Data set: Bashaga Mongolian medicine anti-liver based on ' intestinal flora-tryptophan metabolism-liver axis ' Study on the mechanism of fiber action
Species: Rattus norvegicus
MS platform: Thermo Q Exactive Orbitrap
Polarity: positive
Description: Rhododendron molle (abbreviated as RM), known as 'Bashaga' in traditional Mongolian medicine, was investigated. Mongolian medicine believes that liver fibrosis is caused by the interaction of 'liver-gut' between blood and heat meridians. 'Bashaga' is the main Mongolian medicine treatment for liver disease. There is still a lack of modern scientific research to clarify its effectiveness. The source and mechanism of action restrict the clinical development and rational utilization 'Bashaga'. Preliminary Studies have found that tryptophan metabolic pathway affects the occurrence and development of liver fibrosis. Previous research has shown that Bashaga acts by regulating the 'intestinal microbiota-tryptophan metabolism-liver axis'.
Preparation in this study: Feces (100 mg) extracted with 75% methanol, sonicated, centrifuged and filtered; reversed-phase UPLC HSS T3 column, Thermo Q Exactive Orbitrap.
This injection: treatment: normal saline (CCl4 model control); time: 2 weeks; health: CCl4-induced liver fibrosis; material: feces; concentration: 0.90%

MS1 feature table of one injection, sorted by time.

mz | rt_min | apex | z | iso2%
399.2725 | 3.62 | 4.0e5 | - | -
447.3112 | 3.62 | 3.8e5 | - | -
445.2950 | 3.62 | 3.6e5 | - | -
153.0550 | 3.62 | 3.4e5 | - | -
301.2166 | 3.62 | 3.2e5 | - | -
331.1908 | 3.62 | 3.2e5 | - | -
403.1397 | 3.62 | 3.2e5 | - | -
315.1959 | 3.62 | 3.1e5 | - | -
307.2634 | 3.62 | 3.1e5 | - | -
341.1957 | 3.62 | 3.0e5 | - | -
430.2260 | 3.62 | 2.9e5 | - | -
205.1227 | 3.62 | 2.8e5 | - | -
425.3044 | 3.62 | 2.7e5 | - | -
261.1489 | 3.62 | 2.7e5 | - | -
217.1227 | 3.62 | 2.6e5 | - | -
433.2209 | 3.62 | 2.5e5 | - | -
443.2797 | 3.62 | 2.1e5 | - | -
157.1015 | 3.62 | 1.9e5 | - | -
299.1282 | 3.65 | 1.9e6 | - | -
494.3114 | 3.65 | 1.3e6 | - | -
197.1177 | 3.65 | 1.2e6 | - | -
905.3945 | 3.65 | 1.2e6 | - | -
422.2289 | 3.65 | 1.1e6 | - | -
329.1390 | 3.65 | 1.1e6 | - | -
463.1845 | 3.65 | 1.1e6 | - | -
321.1814 | 3.65 | 1.0e6 | - | -
225.0761 | 3.65 | 9.5e5 | - | -
675.2892 | 3.65 | 9.4e5 | 1 | -
219.1384 | 3.65 | 8.7e5 | - | -
647.2701 | 3.65 | 7.4e5 | - | -
265.1438 | 3.65 | 5.2e5 | - | -
639.2420 | 3.65 | 5.1e5 | - | -
233.1177 | 3.65 | 4.3e5 | - | -
467.2764 | 3.65 | 4.2e5 | - | -
461.3001 | 3.65 | 4.1e5 | - | -
376.2118 | 3.65 | 3.7e5 | - | -
331.2273 | 3.65 | 3.7e5 | - | -
133.0651 | 3.65 | 3.5e5 | - | -
283.1907 | 3.65 | 3.2e5 | - | -
625.2261 | 3.65 | 3.2e5 | - | -
341.2693 | 3.65 | 3.2e5 | - | -
385.2381 | 3.65 | 3.1e5 | - | -
323.1856 | 3.65 | 3.0e5 | - | -
515.2836 | 3.65 | 3.0e5 | - | -
263.1282 | 3.65 | 2.8e5 | - | -
165.1277 | 3.65 | 2.7e5 | - | -
287.2010 | 3.65 | 2.7e5 | - | -
109.1018 | 3.65 | 2.6e5 | - | -
457.2954 | 3.65 | 2.5e5 | - | -
469.2939 | 3.65 | 2.1e5 | - | -
107.0498 | 3.65 | 2.0e5 | - | -
653.3073 | 3.69 | 1.4e6 | 1 | -
251.2009 | 3.69 | 1.0e6 | - | -
269.2114 | 3.69 | 1.0e6 | - | -
424.1970 | 3.69 | 9.2e5 | - | -
429.1526 | 3.69 | 8.6e5 | - | -
327.2168 | 3.69 | 8.0e5 | - | -
321.2429 | 3.69 | 7.9e5 | - | -
421.3066 | 3.69 | 7.3e5 | - | -
419.2912 | 3.69 | 5.5e5 | - | -
359.2698 | 3.69 | 5.2e5 | - | -
161.0600 | 3.69 | 4.1e5 | - | -
239.0554 | 3.69 | 3.8e5 | - | -
368.2139 | 3.69 | 3.7e5 | - | -
114.0739 | 3.69 | 2.9e5 | - | -
363.3113 | 3.69 | 2.9e5 | - | -
221.0811 | 3.69 | 2.2e5 | - | -
505.3156 | 3.69 | 2.1e5 | - | -
541.3495 | 3.73 | 4.6e5 | - | -
389.1236 | 3.73 | 4.5e5 | - | -
123.0806 | 3.73 | 4.4e5 | - | -
325.2740 | 3.73 | 4.2e5 | - | -
186.2220 | 3.73 | 4.0e5 | - | -
901.3643 | 3.73 | 3.1e5 | - | -
163.0756 | 3.76 | 1.9e6 | - | -
602.2235 | 3.76 | 1.5e6 | 1 | -
480.3178 | 3.76 | 1.3e6 | 1 | -
399.1419 | 3.76 | 1.2e6 | - | -
394.1864 | 3.76 | 8.8e5 | - | -
403.3535 | 3.76 | 7.8e5 | - | -
567.1868 | 3.76 | 7.4e5 | - | -
181.0862 | 3.76 | 7.3e5 | - | -
639.2911 | 3.76 | 6.7e5 | - | -
457.3318 | 3.76 | 5.5e5 | - | -
657.2899 | 3.76 | 5.3e5 | - | -
607.1789 | 3.76 | 4.1e5 | - | -
585.1975 | 3.76 | 4.1e5 | - | -
661.2736 | 3.76 | 3.5e5 | - | -
203.1070 | 3.76 | 3.3e5 | - | -
343.1184 | 3.76 | 3.0e5 | - | -
315.1228 | 3.76 | 2.6e5 | - | -
131.0495 | 3.76 | 2.5e5 | - | -
907.4054 | 3.76 | 2.2e5 | - | -
185.1328 | 3.76 | 1.7e5 | - | -
635.3081 | 3.80 | 1.7e6 | 1 | -
655.2724 | 3.80 | 1.3e6 | - | -
432.2420 | 3.80 | 1.1e6 | 1 | -
405.2639 | 3.80 | 9.8e5 | 1 | -
335.2220 | 3.80 | 9.4e5 | 1 | -
353.2324 | 3.80 | 7.1e5 | - | -
263.1646 | 3.80 | 5.4e5 | - | -
239.1281 | 3.80 | 5.1e5 | - | -
305.2478 | 3.80 | 4.6e5 | - | -
403.2485 | 3.80 | 4.4e5 | - | -
267.1957 | 3.80 | 4.3e5 | - | -
414.3063 | 3.80 | 3.8e5 | - | -
629.2232 | 3.80 | 3.7e5 | - | -
221.1176 | 3.80 | 3.6e5 | - | -
391.2099 | 3.80 | 3.4e5 | - | -
456.2594 | 3.80 | 3.0e5 | - | -
471.3474 | 3.80 | 2.8e5 | - | -
249.1852 | 3.80 | 2.6e5 | - | -
321.1698 | 3.80 | 2.5e5 | - | -
487.3052 | 3.80 | 2.4e5 | - | -
449.3267 | 3.80 | 2.4e5 | - | -
607.3131 | 3.80 | 2.2e5 | - | -
439.2848 | 3.80 | 1.9e5 | - | -
541.2986 | 3.80 | 1.9e5 | - | -
211.0968 | 3.83 | 1.7e6 | - | -
375.3221 | 3.83 | 1.7e6 | - | -
387.2533 | 3.83 | 1.0e6 | 1 | -
405.1912 | 3.83 | 7.4e5 | - | -
333.2063 | 3.83 | 5.8e5 | 1 | -
411.2362 | 3.83 | 5.6e5 | - | -
339.2534 | 3.83 | 5.6e5 | - | -
209.0811 | 3.83 | 5.4e5 | - | -
637.2757 | 3.83 | 4.8e5 | - | -
369.2428 | 3.83 | 4.7e5 | - | -
273.1853 | 3.83 | 4.6e5 | - | -
425.2517 | 3.83 | 4.2e5 | - | -
431.3156 | 3.83 | 3.8e5 | - | -
406.3798 | 3.83 | 3.7e5 | - | -
297.1694 | 3.83 | 3.7e5 | - | -
475.3424 | 3.83 | 3.4e5 | - | -
395.2417 | 3.83 | 3.4e5 | - | -
461.3266 | 3.83 | 3.2e5 | - | -
299.2372 | 3.83 | 3.2e5 | - | -
459.3108 | 3.83 | 3.1e5 | - | -
441.3002 | 3.83 | 2.9e5 | - | -
419.1710 | 3.83 | 2.8e5 | - | -
427.3212 | 3.83 | 2.7e5 | - | -
375.2169 | 3.83 | 2.4e5 | - | -
271.2061 | 3.83 | 2.3e5 | - | -
461.2894 | 3.83 | 1.8e5 | - | -
547.3610 | 3.83 | 1.7e5 | - | -
366.3199 | 3.87 | 1.1e6 | - | -
333.2427 | 3.87 | 1.0e6 | - | -
455.3156 | 3.87 | 9.5e5 | 1 | -
190.0502 | 3.87 | 9.0e5 | - | -
375.1807 | 3.87 | 8.2e5 | - | -
110.5222 | 3.87 | 8.1e5 | - | -
239.1645 | 3.87 | 7.3e5 | - | -
139.1120 | 3.87 | 6.3e5 | - | -
501.3063 | 3.87 | 6.2e5 | - | -
498.3255 | 3.87 | 5.7e5 | - | -
359.2583 | 3.87 | 5.5e5 | - | -
609.3286 | 3.87 | 5.0e5 | - | -
341.2478 | 3.87 | 3.5e5 | - | -
423.2895 | 3.87 | 3.2e5 | - | -
193.1591 | 3.87 | 2.0e5 | - | -
440.1944 | 3.91 | 6.3e5 | - | -
617.2488 | 3.94 | 1.7e6 | 1 | -
132.0810 | 3.94 | 1.1e6 | - | -
287.0914 | 3.94 | 1.1e6 | - | -
653.2565 | 3.94 | 7.9e5 | - | -
473.3265 | 3.94 | 6.9e5 | - | -
538.3585 | 3.94 | 6.3e5 | - | -
384.2384 | 3.94 | 5.5e5 | - | -
637.2249 | 3.94 | 5.3e5 | - | -
347.2218 | 3.94 | 5.2e5 | - | -
385.1281 | 3.94 | 4.1e5 | - | -
315.0864 | 3.94 | 1.9e5 | - | -
200.2247 | 3.98 | 2.0e6 | - | -
427.2669 | 3.98 | 1.9e6 | - | -
249.1122 | 3.98 | 1.8e6 | - | -
363.3008 | 3.98 | 1.6e6 | - | -
200.2535 | 3.98 | 1.2e6 | - | -
353.2477 | 3.98 | 1.2e6 | - | -
277.2165 | 3.98 | 1.1e6 | - | -
200.2194 | 3.98 | 6.8e5 | - | -
407.2796 | 3.98 | 6.3e5 | - | -
178.0863 | 3.98 | 6.3e5 | - | -
373.3061 | 3.98 | 6.1e5 | - | -
305.1860 | 3.98 | 6.0e5 | - | -
613.3597 | 3.98 | 5.4e5 | - | -
317.2477 | 3.98 | 4.7e5 | - | -
443.3162 | 3.98 | 4.6e5 | - | -
128.1433 | 3.98 | 4.5e5 | - | -
512.3047 | 3.98 | 4.0e5 | - | -
489.3211 | 3.98 | 3.9e5 | - | -
114.1276 | 3.98 | 3.7e5 | - | -
474.3303 | 3.98 | 3.6e5 | - | -
214.2168 | 3.98 | 2.7e5 | - | -
369.2253 | 4.02 | 9.8e5 | - | -
363.2532 | 4.02 | 6.8e5 | - | -
177.1638 | 4.02 | 6.0e5 | - | -
294.2145 | 4.02 | 4.9e5 | - | -
329.1837 | 4.05 | 1.6e6 | - | -
408.3949 | 4.05 | 1.5e6 | 1 | -
167.0130 | 4.05 | 1.4e6 | - | -
122.5475 | 4.05 | 1.3e6 | - | -
401.3376 | 4.05 | 1.3e6 | - | -
347.2429 | 4.05 | 1.1e6 | - | -
141.9588 | 4.05 | 1.0e6 | - | -
329.2322 | 4.05 | 7.4e5 | - | -
414.3214 | 4.05 | 6.1e5 | - | -
102.5361 | 4.05 | 5.3e5 | - | -
182.1179 | 4.05 | 4.9e5 | - | -
301.1620 | 4.05 | 4.8e5 | - | -
151.0354 | 4.05 | 4.3e5 | - | -
111.5412 | 4.05 | 4.0e5 | - | -
233.1176 | 4.05 | 3.8e5 | - | -
159.9694 | 4.05 | 3.6e5 | - | -
433.3314 | 4.05 | 2.5e5 | - | -
401.2685 | 4.05 | 2.4e5 | - | -
643.2387 | 4.05 | 2.3e5 | - | -
155.1068 | 4.05 | 1.8e5 | - | -
208.0606 | 4.05 | 1.8e5 | - | -
112.5182 | 4.05 | 1.7e5 | - | -
186.2221 | 4.05 | 1.7e5 | - | -
449.3261 | 4.05 | 1.5e5 | - | -
228.2325 | 4.05 | 1.5e5 | - | -
253.1436 | 4.05 | 1.3e5 | - | -
130.0654 | 4.09 | 1.2e6 | - | -
195.1384 | 4.09 | 1.1e6 | - | -
135.1170 | 4.09 | 8.0e5 | - | -
270.3159 | 4.09 | 4.0e5 | - | -
416.2468 | 4.09 | 3.9e5 | - | -
219.1016 | 4.09 | 3.4e5 | - | -
472.3493 | 4.09 | 2.2e5 | - | -
417.2636 | 4.09 | 2.1e5 | - | -
412.1970 | 4.09 | 1.9e5 | - | -
235.1331 | 4.09 | 1.8e5 | - | -
125.0601 | 4.09 | 1.7e5 | - | -
361.2375 | 4.09 | 1.6e5 | - | -
213.1485 | 4.09 | 1.0e5 | - | -
333.2634 | 4.12 | 8.4e5 | - | -
214.2532 | 4.12 | 7.9e5 | - | -
367.3322 | 4.12 | 6.3e5 | - | -
315.2532 | 4.12 | 6.0e5 | - | -
246.0584 | 4.12 | 5.4e5 | - | -
407.2066 | 4.12 | 4.3e5 | - | -
389.1960 | 4.12 | 4.3e5 | - | -
357.2792 | 4.12 | 1.6e5 | - | -
281.1749 | 4.12 | 1.1e5 | - | -
153.1276 | 4.12 | 1.0e5 | - | -
422.2753 | 4.12 | 9.6e4 | - | -
297.2426 | 4.16 | 1.7e6 | - | -
279.2321 | 4.16 | 1.5e6 | - | -
150.0916 | 4.16 | 1.5e6 | - | -
441.3365 | 4.16 | 8.1e5 | - | -
439.3575 | 4.16 | 7.6e5 | 1 | -
355.2470 | 4.16 | 6.9e5 | - | -
423.3256 | 4.16 | 6.4e5 | - | -
457.3680 | 4.16 | 3.8e5 | - | -
421.3472 | 4.16 | 3.0e5 | - | -
371.2433 | 4.16 | 2.1e5 | - | -
429.3689 | 4.16 | 1.5e5 | - | -
116.0710 | 4.16 | 1.5e5 | - | -
501.3208 | 4.16 | 1.4e5 | - | -
123.0557 | 4.16 | 1.2e5 | - | -
347.3060 | 4.20 | 1.2e6 | - | -
345.1337 | 4.20 | 7.4e5 | - | -
489.3212 | 4.20 | 2.3e5 | - | -
331.0815 | 4.23 | 1.4e6 | - | -
309.1600 | 4.23 | 1.0e6 | - | -
379.2464 | 4.23 | 2.8e5 | - | -
229.1437 | 4.23 | 2.5e5 | - | -
119.0496 | 4.23 | 2.4e5 | - | -
296.2304 | 4.23 | 2.3e5 | - | -
354.2343 | 4.23 | 1.7e5 | - | -
144.0811 | 4.23 | 1.7e5 | - | -
323.2222 | 4.23 | 1.5e5 | - | -
339.1708 | 4.27 | 9.7e5 | - | -
123.0444 | 4.27 | 5.8e5 | - | -
147.0443 | 4.27 | 4.8e5 | - | -
267.1957 | 4.27 | 3.9e5 | - | -
221.1175 | 4.27 | 3.1e5 | - | -
179.0705 | 4.27 | 3.1e5 | - | -
301.0709 | 4.27 | 3.0e5 | - | -
165.1277 | 4.27 | 1.8e5 | - | -
107.0497 | 4.27 | 1.1e5 | - | -
391.2846 | 4.31 | 1.7e6 | 1 | -
285.6646 | 4.31 | 1.3e6 | - | -
383.3274 | 4.31 | 1.2e6 | 1 | -
249.1852 | 4.31 | 1.1e6 | - | -
337.2526 | 4.31 | 1.1e6 | 1 | -
651.2412 | 4.31 | 1.1e6 | - | -
365.3166 | 4.31 | 1.0e6 | - | -
437.3021 | 4.31 | 9.7e5 | - | -
351.2534 | 4.31 | 7.3e5 | - | -
260.2587 | 4.31 | 5.9e5 | - | -
277.1437 | 4.31 | 5.7e5 | - | -
257.2266 | 4.31 | 5.4e5 | - | -
299.1276 | 4.31 | 4.9e5 | - | -
341.1751 | 4.31 | 4.5e5 | - | -
635.2105 | 4.31 | 4.0e5 | - | -
315.2322 | 4.31 | 4.0e5 | - | -
442.2804 | 4.31 | 3.9e5 | - | -
343.2635 | 4.31 | 3.5e5 | - | -
246.1216 | 4.31 | 3.1e5 | - | -
267.1594 | 4.31 | 2.9e5 | - | -
313.2166 | 4.31 | 2.6e5 | - | -
415.3209 | 4.31 | 2.4e5 | - | -
486.3284 | 4.31 | 2.4e5 | - | -
504.2406 | 4.31 | 2.3e5 | - | -
207.1019 | 4.31 | 2.2e5 | - | -
295.6484 | 4.31 | 2.0e5 | - | -
243.6189 | 4.31 | 1.5e5 | - | -
498.3256 | 4.31 | 1.4e5 | - | -
271.2059 | 4.31 | 1.2e5 | - | -
231.1748 | 4.31 | 1.1e5 | - | -
213.1640 | 4.31 | 9.4e4 | - | -
429.1185 | 4.34 | 6.8e5 | - | -
334.2953 | 4.38 | 1.3e6 | 1 | -
209.0810 | 4.38 | 9.4e5 | - | -
250.1123 | 4.38 | 4.0e5 | - | -
144.1385 | 4.38 | 3.2e5 | - | -
112.5201 | 4.38 | 2.2e5 | - | -
496.3101 | 4.38 | 2.0e5 | - | -
109.5245 | 4.38 | 1.5e5 | - | -
141.0911 | 4.38 | 1.2e5 | - | -
151.0756 | 4.42 | 8.6e5 | - | -
275.1280 | 4.42 | 6.2e5 | - | -
439.3205 | 4.42 | 5.9e5 | 1 | -
943.5267 | 4.42 | 5.8e5 | 1 | -
457.3318 | 4.42 | 5.5e5 | - | -
247.1331 | 4.42 | 5.4e5 | - | -
411.3260 | 4.42 | 4.5e5 | - | -
123.0796 | 4.42 | 2.9e5 | - | -
140.0820 | 4.42 | 1.9e5 | - | -
138.0551 | 4.42 | 1.7e5 | - | -
115.0506 | 4.42 | 1.4e5 | - | -
362.3266 | 4.45 | 1.1e6 | - | -
441.3369 | 4.45 | 7.6e5 | 1 | -
136.0218 | 4.45 | 5.4e5 | - | -
253.2163 | 4.45 | 2.6e5 | - | -
186.2219 | 4.45 | 2.4e5 | - | -
265.1440 | 4.45 | 2.1e5 | - | -
621.2302 | 4.45 | 2.0e5 | - | -
460.3507 | 4.45 | 1.3e5 | - | -
347.2583 | 4.49 | 1.9e6 | - | -
167.1433 | 4.49 | 1.7e6 | - | -
326.1051 | 4.49 | 1.4e6 | - | -
316.2848 | 4.49 | 1.4e6 | - | -
185.1539 | 4.49 | 1.4e6 | - | -
315.2533 | 4.49 | 1.4e6 | 1 | -
149.1327 | 4.49 | 1.1e6 | - | -
227.1644 | 4.49 | 1.0e6 | - | -
272.2586 | 4.49 | 8.8e5 | - | -
333.2637 | 4.49 | 8.6e5 | 1 | -
355.2954 | 4.49 | 6.4e5 | - | -
373.3061 | 4.49 | 6.1e5 | - | -
255.2109 | 4.49 | 6.0e5 | - | -
119.0859 | 4.49 | 6.0e5 | - | -
447.2569 | 4.49 | 5.4e5 | - | -
595.3492 | 4.49 | 5.2e5 | 1 | -
411.3592 | 4.49 | 5.0e5 | - | -
469.3315 | 4.49 | 4.0e5 | - | -
325.2739 | 4.49 | 3.8e5 | - | -
311.2370 | 4.49 | 3.6e5 | - | -
307.2633 | 4.49 | 3.4e5 | - | -
421.3076 | 4.49 | 3.2e5 | - | -
425.2749 | 4.49 | 3.1e5 | - | -
387.1830 | 4.49 | 3.1e5 | - | -
470.2393 | 4.49 | 2.7e5 | - | -
289.1800 | 4.49 | 2.7e5 | - | -
354.2496 | 4.49 | 2.6e5 | - | -
383.2772 | 4.49 | 2.6e5 | - | -
328.1423 | 4.49 | 2.5e5 | - | -
341.1415 | 4.49 | 2.2e5 | - | -
470.2757 | 4.49 | 2.1e5 | - | -
195.1020 | 4.49 | 2.1e5 | - | -
427.2670 | 4.49 | 2.0e5 | - | -
213.1487 | 4.49 | 1.9e5 | - | -
222.1126 | 4.49 | 1.8e5 | - | -
261.2215 | 4.49 | 1.8e5 | - | -
243.1381 | 4.49 | 1.7e5 | - | -
174.9536 | 4.49 | 1.7e5 | - | -
104.0308 | 4.49 | 1.6e5 | - | -
123.1172 | 4.49 | 1.6e5 | - | -
323.1841 | 4.49 | 1.5e5 | - | -
397.2572 | 4.49 | 1.5e5 | - | -
261.1851 | 4.49 | 1.4e5 | - | -
139.0755 | 4.49 | 1.3e5 | - | -
503.3367 | 4.49 | 1.2e5 | - | -
489.3580 | 4.49 | 1.2e5 | - | -
125.0964 | 4.49 | 1.2e5 | - | -
349.2003 | 4.49 | 1.1e5 | - | -
115.0951 | 4.49 | 1.0e5 | - | -
259.0967 | 4.53 | 1.1e6 | - | -
289.2527 | 4.53 | 3.0e5 | - | -
321.2426 | 4.53 | 2.7e5 | - | -
197.0811 | 4.53 | 2.5e5 | - | -
531.3167 | 4.53 | 2.0e5 | - | -
231.1592 | 4.53 | 1.8e5 | - | -
149.0600 | 4.53 | 1.7e5 | - | -
155.9874 | 4.53 | 1.1e5 | - | -
115.0758 | 4.53 | 1.0e5 | - | -
237.1851 | 4.53 | 1.0e5 | - | -
